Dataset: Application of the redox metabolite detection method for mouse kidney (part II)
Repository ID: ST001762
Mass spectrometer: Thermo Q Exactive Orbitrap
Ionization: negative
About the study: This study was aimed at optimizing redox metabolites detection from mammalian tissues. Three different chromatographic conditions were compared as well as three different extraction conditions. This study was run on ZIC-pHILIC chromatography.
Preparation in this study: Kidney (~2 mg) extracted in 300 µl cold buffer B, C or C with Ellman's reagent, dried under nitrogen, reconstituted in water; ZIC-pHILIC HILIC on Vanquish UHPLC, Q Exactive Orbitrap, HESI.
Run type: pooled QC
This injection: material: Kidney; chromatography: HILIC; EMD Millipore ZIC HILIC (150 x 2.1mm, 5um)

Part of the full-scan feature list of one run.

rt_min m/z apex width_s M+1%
11.88 115.004 5.6e5 9 -
11.91 143.108 1.3e6 399 -
12.02 91.022 8.4e5 20 -
12.02 100.986 8.4e5 54 -
12.02 84.009 6.9e5 81 -
12.02 90.971 5.6e5 199 -
12.10 106.996 2.5e6 13 -
12.13 123.999 1.4e6 24 5
12.13 115.076 6.9e5 68 -
12.13 197.996 6.8e5 22 -
12.17 197.987 1.1e8 24 7
12.17 153.997 7.8e6 24 7
12.17 152.989 2.5e6 24 -
12.17 122.991 7.2e5 22 -
12.17 108.004 7.1e5 24 9
12.17 219.968 6.4e5 24 14
12.17 286.919 6.2e5 40 -
12.20 458.902 7.5e5 36 21
12.20 198.986 5.6e5 24 -
12.24 197.997 6.9e5 15 -
12.40 394.966 9.0e5 4 15
12.57 91.022 7.9e5 11 -
12.79 579.028 1.0e6 15 17
12.79 100.986 7.4e5 13 -
12.86 91.022 8.4e5 9 2
12.89 175.025 3.6e6 9 7
13.04 172.958 2.2e6 112 -
13.15 91.022 8.0e5 11 -
13.22 94.981 4.4e6 9 -
13.22 116.928 6.7e5 11 -
13.26 84.009 5.6e5 15 -
13.33 100.986 7.6e5 13 -
13.37 94.981 4.4e6 13 -
13.40 91.022 7.9e5 33 -
13.73 100.986 7.4e5 7 -
13.77 121.029 5.6e5 9 -
13.84 115.076 6.0e5 77 -
13.88 91.022 7.2e5 7 -
14.04 100.986 8.0e5 12 -
14.04 91.022 8.0e5 10 -
14.19 117.929 7.4e5 10 -
14.21 91.022 8.6e5 10 -
14.21 100.986 7.5e5 6 -
14.24 121.029 6.1e5 34 -
14.29 116.928 8.4e6 13 -
14.29 94.981 4.3e6 9 -
14.29 84.009 6.7e5 72 -
14.38 122.968 5.6e5 208 -
14.41 100.986 8.1e5 13 -
14.51 91.022 8.1e5 6 -
14.51 90.971 5.6e5 132 -
14.53 117.929 1.1e6 21 -
14.63 94.981 4.3e6 60 -
14.66 84.009 7.6e5 12 -
14.71 194.906 7.0e6 252 -
14.71 272.883 1.0e6 219 -
14.73 121.029 6.0e5 15 -
14.76 173.104 9.9e5 24 -
14.76 91.022 7.6e5 10 -
14.86 91.022 7.6e5 6 -
14.96 116.928 1.0e7 210 -
14.96 84.009 5.8e5 33 -
14.96 121.029 5.8e5 13 -
14.98 195.906 1.1e6 240 -
15.01 117.929 1.2e6 39 -
15.01 172.958 6.5e5 180 -
15.06 91.022 8.5e5 7 -
15.13 121.029 5.5e5 6 -
15.18 91.022 8.3e5 16 -
15.28 100.986 7.7e5 9 -
15.31 117.929 1.0e6 10 -
15.36 100.986 7.7e5 7 -
15.46 91.022 8.5e5 9 -
15.48 165.019 7.8e5 46 -
15.51 94.981 3.8e6 39 -
15.63 84.009 6.8e5 52 -
15.68 115.076 6.2e5 81 -
15.68 121.029 6.1e5 45 -
15.71 91.022 8.6e5 7 -
15.71 100.986 7.6e5 7 -
15.86 91.022 8.4e5 7 -
15.91 165.019 7.5e5 24 -
15.98 100.986 7.7e5 6 -
16.01 91.022 8.3e5 6 -
16.01 121.029 5.9e5 7 -
16.08 165.019 7.3e5 10 -
16.16 117.929 1.0e6 21 -
16.18 94.981 3.8e6 31 -
16.28 117.929 9.2e5 9 -
16.28 84.009 6.4e5 22 -
16.53 91.022 7.7e5 9 -
16.58 84.009 7.8e5 13 -
16.65 121.029 5.8e5 18 -
16.68 115.076 6.1e5 94 -
16.75 91.022 7.7e5 7 -
16.78 117.929 1.0e6 33 -
16.93 100.986 8.0e5 6 -
16.93 91.022 7.7e5 10 -
17.08 121.029 5.9e5 19 -
17.10 91.022 8.1e5 10 -
